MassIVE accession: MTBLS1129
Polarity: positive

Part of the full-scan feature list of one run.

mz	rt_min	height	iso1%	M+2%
805.502	4.20	3.3e4	-	-
585.785	4.20	3.1e4	-	-
580.939	4.20	3.1e4	-	-
814.510	4.20	3.1e4	-	-
585.637	4.20	2.9e4	-	-
815.499	4.20	2.9e4	-	-
806.490	4.20	2.9e4	-	-
588.642	4.20	2.9e4	-	-
814.310	4.20	2.7e4	-	-
672.238	4.20	2.6e4	-	-
591.637	4.20	2.5e4	-	-
684.241	4.20	2.3e4	-	-
679.100	4.20	2.2e4	-	-
686.745	4.20	2.0e4	-	-
815.106	4.20	1.9e4	-	-
581.931	4.20	5.7e4	-	-
689.762	4.20	5.6e4	63	-
586.945	4.20	5.2e4	-	-
600.798	4.20	5.1e4	48	-
689.105	4.20	4.9e4	68	-
594.084	4.20	4.8e4	-	-
681.597	4.20	4.7e4	75	-
588.929	4.20	4.6e4	-	-
689.925	4.20	4.5e4	-	-
587.092	4.20	4.4e4	-	-
690.754	4.20	4.0e4	-	-
599.948	4.20	4.0e4	-	-
593.099	4.20	4.0e4	-	-
593.244	4.20	3.8e4	-	-
593.657	4.20	3.7e4	-	-
590.944	4.20	3.4e4	-	-
590.799	4.20	3.3e4	-	-
815.300	4.20	3.0e4	-	-
594.225	4.20	2.9e4	-	-
599.525	4.20	2.8e4	-	-
587.364	4.20	2.7e4	-	-
596.950	4.20	2.7e4	-	-
697.431	4.20	2.7e4	107	-
595.360	4.20	2.6e4	-	-
824.302	4.20	2.5e4	-	-
823.117	4.20	2.5e4	-	-
690.258	4.20	2.2e4	149	-
599.811	4.20	2.2e4	-	-
833.107	4.20	2.2e4	-	-
823.903	4.20	2.1e4	-	-
815.699	4.20	2.0e4	-	-
823.516	4.20	1.8e4	-	-
604.344	4.20	1.5e4	-	-
594.654	4.21	5.7e4	-	-
600.096	4.21	5.7e4	-	-
600.939	4.21	5.0e4	-	-
594.512	4.21	4.8e4	-	-
697.096	4.21	4.7e4	62	-
606.954	4.21	3.6e4	-	-
601.079	4.21	3.5e4	-	-
600.657	4.21	3.3e4	-	-
605.812	4.21	3.3e4	-	-
696.437	4.21	3.1e4	-	-
597.799	4.21	3.1e4	-	-
696.271	4.21	3.0e4	96	-
606.804	4.21	2.9e4	-	-
607.802	4.21	2.8e4	39	-
597.645	4.21	2.8e4	57	-
688.932	4.21	2.5e4	116	-
599.376	4.21	2.5e4	-	-
600.518	4.21	2.5e4	-	-
824.102	4.21	2.4e4	-	-
823.314	4.21	2.4e4	-	-
696.930	4.21	2.4e4	178	-
592.947	4.21	2.3e4	-	-
597.098	4.21	2.2e4	-	-
832.910	4.21	2.2e4	-	-
601.225	4.21	2.1e4	-	-
603.955	4.21	2.0e4	-	-
604.649	4.21	2.0e4	-	-
688.768	4.21	1.9e4	-	-
603.649	4.21	1.9e4	-	-
711.281	4.21	1.7e4	-	-
694.258	4.21	1.7e4	-	-
610.650	4.21	1.7e4	-	-
591.095	4.21	1.7e4	-	-
596.642	4.21	1.6e4	-	-
696.107	4.21	1.1e4	-	-
612.811	4.21	5.7e4	38	-
606.519	4.21	4.9e4	-	-
612.666	4.21	4.1e4	-	-
606.666	4.21	4.1e4	-	-
607.089	4.21	4.0e4	-	-
600.373	4.21	3.7e4	-	-
613.519	4.21	3.4e4	-	-
607.229	4.21	3.4e4	-	-
613.376	4.21	3.3e4	-	-
605.674	4.21	3.2e4	-	-
605.957	4.21	3.1e4	-	-
613.663	4.21	3.1e4	-	-
611.959	4.21	2.9e4	-	-
711.772	4.21	2.9e4	78	-
704.433	4.21	2.8e4	88	-
704.269	4.21	2.7e4	123	-
711.941	4.21	2.6e4	-	-
607.652	4.21	2.5e4	-	-
703.611	4.21	2.3e4	64	-
612.524	4.21	2.3e4	-	-
705.432	4.21	2.2e4	-	-
606.106	4.21	2.0e4	-	-
840.928	4.21	1.9e4	-	-
841.915	4.21	1.9e4	-	-
840.726	4.21	1.9e4	-	-
841.714	4.21	1.8e4	-	-
610.377	4.21	1.8e4	-	-
610.229	4.21	1.6e4	-	-
842.116	4.21	1.6e4	-	-
849.732	4.21	1.4e4	-	-
712.272	4.21	1.4e4	126	-
618.963	4.22	4.2e4	-	-
612.959	4.22	4.2e4	-	-
606.377	4.22	4.1e4	62	-
619.106	4.22	3.7e4	-	-
618.817	4.22	3.3e4	-	-
619.666	4.22	3.0e4	-	-
612.109	4.22	3.0e4	-	-
619.240	4.22	2.6e4	-	-
612.257	4.22	2.3e4	-	-
613.108	4.22	2.3e4	-	-
618.261	4.22	2.3e4	-	-
613.235	4.22	2.1e4	-	-
615.957	4.22	2.0e4	-	-
625.672	4.22	1.9e4	-	-
619.383	4.22	1.9e4	-	-
626.669	4.22	1.8e4	-	-
619.525	4.22	1.8e4	-	-
622.811	4.22	1.6e4	-	-
718.287	4.22	1.6e4	102	-
614.228	4.22	1.6e4	-	-
620.094	4.22	1.5e4	-	-
618.677	4.22	1.5e4	-	-
618.537	4.22	1.5e4	-	-
628.663	4.22	1.3e4	-	-
850.520	4.22	1.3e4	-	-
858.331	4.22	1.2e4	-	-
619.809	4.23	3.3e4	-	-
719.279	4.23	2.2e4	-	-
624.828	4.23	2.2e4	-	-
618.393	4.23	2.1e4	-	-
631.826	4.23	2.0e4	-	-
726.452	4.23	2.0e4	-	-
719.114	4.23	2.0e4	79	-
712.764	4.23	1.8e4	-	-
726.617	4.23	1.7e4	-	-
631.119	4.23	1.7e4	-	-
622.958	4.23	1.6e4	-	-
859.323	4.23	1.5e4	-	-
620.507	4.23	1.4e4	-	-
718.446	4.23	1.4e4	-	-
622.115	4.23	1.3e4	-	-
858.732	4.23	1.3e4	-	-
727.443	4.23	1.3e4	-	-
620.653	4.23	1.3e4	-	-
858.529	4.23	1.2e4	-	-
623.658	4.23	1.1e4	-	-
628.509	4.23	1.1e4	-	-
625.385	4.23	3.1e4	-	-
631.538	4.23	2.5e4	-	-
631.682	4.23	2.3e4	-	-
625.116	4.23	2.2e4	-	-
630.972	4.23	1.9e4	-	-
632.251	4.23	1.7e4	-	-
733.790	4.23	1.6e4	-	-
631.970	4.23	1.6e4	-	-
725.628	4.23	1.5e4	73	-
734.780	4.23	1.4e4	-	-
631.396	4.23	1.3e4	-	-
637.125	4.23	1.3e4	-	-
733.136	4.23	1.2e4	-	-
637.405	4.23	1.2e4	-	-
634.821	4.23	1.1e4	-	-
631.269	4.23	9.7e3	-	-
733.296	4.23	9.0e3	-	-
554.976	4.23	8.3e3	-	-
637.825	4.24	2.1e4	-	-
637.973	4.24	2.1e4	41	-
638.822	4.24	1.7e4	-	-
638.542	4.24	1.7e4	-	-
638.678	4.24	1.6e4	-	-
733.951	4.24	1.4e4	-	-
113.962	4.24	1.2e4	-	-
637.271	4.24	1.2e4	-	-
741.454	4.24	1.1e4	-	-
643.549	4.24	1.0e4	-	-
643.690	4.24	9.7e3	-	-
638.252	4.24	9.6e3	-	-
639.389	4.24	8.0e3	-	-
560.970	4.24	7.3e3	-	-
644.826	4.24	1.3e4	-	-
650.553	4.24	1.0e4	-	-
566.477	4.24	8.9e3	-	-
649.983	4.24	8.2e3	-	-
572.105	4.24	7.9e3	-	-
656.986	4.24	7.5e3	-	-
643.423	4.24	6.1e3	-	-
650.970	4.24	6.1e3	-	-
651.127	4.24	6.1e3	-	-
255.945	4.25	1.1e4	-	-
656.838	4.25	8.7e3	-	-
656.696	4.25	7.1e3	-	-
657.405	4.25	6.2e3	-	-
577.605	4.25	5.7e3	-	-
786.589	4.27	5.7e3	-	-
479.142	4.28	2.6e4	17	107
202.216	4.29	7.4e3	-	-
290.073	4.29	7.6e3	-	-
987.997	4.31	1.2e4	-	-
987.746	4.31	9.2e3	93	-
353.228	4.31	7.9e3	-	-
261.110	4.32	3.9e4	-	-
231.907	4.33	6.0e3	-	-
262.236	4.35	1.3e4	-	-
199.183	4.35	1.6e4	-	-
262.239	4.35	1.1e4	-	-
252.636	4.38	4.8e4	26	-
504.262	4.38	3.3e4	24	-
488.296	4.38	2.6e4	31	-
448.306	4.38	5.7e3	-	-
160.986	4.39	7.8e3	-	-
337.252	4.39	7.6e3	25	-
246.151	4.41	2.6e4	14	-
112.977	4.42	1.2e4	-	-
239.969	4.42	6.6e3	-	-
181.086	4.43	6.3e3	-	-
239.966	4.43	7.0e3	-	-
143.996	4.47	2.8e4	-	-
298.045	4.51	3.4e4	-	-
198.940	4.51	1.6e4	-	-
128.019	4.53	9.0e3	-	-
255.945	4.53	1.1e4	-	-
239.966	4.53	6.9e3	-	-
557.220	4.56	1.1e4	36	-
239.962	4.57	6.8e3	-	-
239.966	4.60	7.5e3	-	-
367.135	4.63	6.4e3	-	-
250.177	4.65	1.1e4	17	-
231.907	4.65	6.4e3	-	-
128.950	4.67	1.3e4	-	-
279.092	4.68	1.1e4	-	-
271.184	4.70	9.8e3	-	-
271.188	4.70	1.1e4	-	-
225.195	4.71	3.8e4	-	-
260.166	4.73	5.9e3	-	-
292.153	4.74	1.8e4	16	-
156.040	4.76	8.8e3	-	-
165.045	4.77	5.7e3	-	-
130.966	4.78	2.4e4	-	-
260.166	4.79	8.6e3	-	-
239.966	4.83	7.5e3	-	-
373.283	4.83	6.3e3	-	-
353.156	4.83	5.8e3	-	-
355.264	4.84	7.6e3	27	-
97.991	4.86	3.6e4	-	-
309.132	4.86	1.5e4	-	-
255.942	4.89	1.1e4	-	-
299.183	4.90	3.1e4	12	-
488.267	4.91	1.8e4	23	-
472.299	4.91	1.6e4	27	-
432.309	4.91	1.2e4	28	-
244.635	4.91	1.1e4	-	-
265.150	4.91	5.8e3	-	-
230.246	4.92	3.8e4	14	-
142.976	4.94	3.4e4	-	-
255.945	4.97	1.1e4	-	-
344.220	4.97	6.1e3	-	-
288.291	4.98	7.8e3	-	-
288.287	4.98	7.8e3	-	-
239.966	4.98	7.4e3	-	-
245.077	4.98	6.2e3	-	-
362.890	5.01	2.1e4	-	-
88.952	5.01	1.9e4	-	-
188.919	5.01	1.4e4	-	-
318.879	5.01	1.1e4	-	-
231.907	5.01	7.6e3	-	-
151.034	5.01	7.6e3	-	-
273.955	5.01	5.6e3	-	-
414.299	5.02	5.7e4	25	4
167.011	5.02	1.5e4	-	-
488.269	5.02	1.0e4	25	-
432.312	5.02	8.8e3	24	-
472.304	5.02	8.0e3	-	-
272.257	5.03	1.0e4	-	-
254.246	5.03	7.0e3	-	-
200.236	5.06	2.2e4	13	-
288.291	5.09	3.4e4	16	-
288.287	5.09	3.2e4	17	-
208.943	5.09	5.8e3	-	-
215.158	5.11	3.7e4	15	-
491.231	5.11	4.6e4	24	51
215.155	5.11	3.8e4	14	-
535.205	5.11	1.9e4	23	100
318.105	5.11	1.1e4	17	46
254.246	5.14	1.8e4	-	-
214.252	5.16	1.3e4	-	-
443.233	5.17	2.9e4	28	-
348.988	5.17	7.5e3	-	-
350.988	5.17	7.2e3	-	-
158.960	5.17	9.8e3	-	-
388.304	5.18	6.2e3	-	-
256.299	5.20	6.0e3	-	-
272.933	5.21	8.4e3	-	-
255.942	5.21	1.1e4	-	-
230.246	5.22	4.5e4	15	-
344.280	5.23	2.2e4	20	-
255.945	5.24	1.0e4	-	-
239.962	5.24	7.6e3	-	-
184.002	5.25	1.1e4	-	-
839.460	5.27	1.4e4	-	-
839.257	5.27	9.6e3	27	-
839.861	5.27	7.9e3	-	-
839.663	5.28	1.2e4	-	-
839.266	5.28	1.1e4	24	-
847.051	5.28	8.3e3	-	-
846.851	5.28	6.6e3	22	-
238.216	5.28	5.7e3	-	-
847.254	5.28	6.5e3	-	-
110.008	5.30	1.5e4	-	-
239.966	5.31	7.6e3	21	-
280.263	5.32	3.8e4	19	-
174.127	5.32	2.0e4	14	-
298.274	5.32	6.1e3	-	-
387.320	5.33	5.0e4	20	3
324.234	5.34	1.5e4	20	-
255.942	5.37	1.1e4	-	-
239.962	5.37	7.7e3	-	-
255.945	5.38	1.0e4	-	-
272.933	5.39	8.4e3	-	-
286.272	5.39	5.7e3	-	-
358.294	5.41	9.6e3	21	-
239.966	5.41	7.5e3	-	-
453.165	5.41	7.3e3	27	-
437.193	5.42	2.3e4	21	5
415.211	5.42	7.1e3	28	-
429.368	5.43	2.4e4	22	5
268.261	5.43	6.4e3	-	-
346.197	5.44	1.9e4	18	-
307.127	5.45	1.1e4	15	-
325.138	5.45	1.1e4	17	-
482.323	5.45	9.5e3	28	-
459.465	5.45	4.2e4	-	-
159.076	5.45	1.2e4	-	-
238.611	5.45	9.2e3	-	-
521.216	5.45	6.2e3	28	-
459.634	5.45	5.8e3	-	-
492.308	5.46	7.8e3	31	-
413.337	5.48	6.6e4	23	3
370.294	5.49	8.6e3	-	-
302.305	5.50	3.6e4	20	-
293.206	5.50	6.7e3	-	-
468.307	5.50	1.9e4	24	-
457.230	5.51	8.2e3	-	-
215.922	5.51	3.2e4	-	-
88.953	5.51	2.0e4	-	-
188.919	5.51	1.3e4	-	-
101.949	5.51	9.7e3	-	-
231.907	5.51	8.2e3	-	-
214.089	5.52	4.7e4	-	-
158.027	5.52	2.5e4	-	-
539.210	5.52	1.3e4	26	-
255.945	5.52	1.2e4	-	-
318.300	5.53	2.1e4	19	-
531.266	5.54	7.7e3	33	-
272.200	5.55	1.7e4	20	-
459.377	5.55	7.8e3	28	-
455.382	5.59	9.6e3	27	-
440.336	5.59	5.9e3	26	-
239.966	5.60	7.7e3	-	-
426.262	5.60	1.7e4	20	-
382.317	5.62	1.6e4	24	-
360.240	5.62	1.2e4	20	-
175.132	5.62	8.2e3	-	-
282.277	5.62	8.9e3	22	-
262.637	5.62	8.0e3	-	-
253.633	5.63	5.3e4	20	-
104.106	5.63	5.0e4	6	-
490.290	5.63	2.4e4	22	-
552.260	5.63	1.2e4	26	-
468.530	5.63	8.6e3	-	-
295.609	5.63	7.7e3	30	-
396.311	5.64	9.7e3	21	-
263.198	5.64	1.3e4	-	-
518.322	5.67	2.7e4	25	-
278.638	5.67	8.1e3	-	-
185.113	5.67	6.4e3	-	-
228.267	5.68	1.6e4	15	-
542.321	5.69	1.3e4	29	-
255.942	5.69	9.4e3	-	-
266.638	5.69	8.6e3	28	-
495.323	5.69	6.8e3	-	-
123.040	5.70	1.2e4	-	-
284.292	5.72	2.2e4	15	-
322.271	5.72	1.7e4	17	-
266.284	5.72	8.8e3	23	-
300.291	5.72	3.6e4	18	3
252.269	5.72	8.3e3	-	-
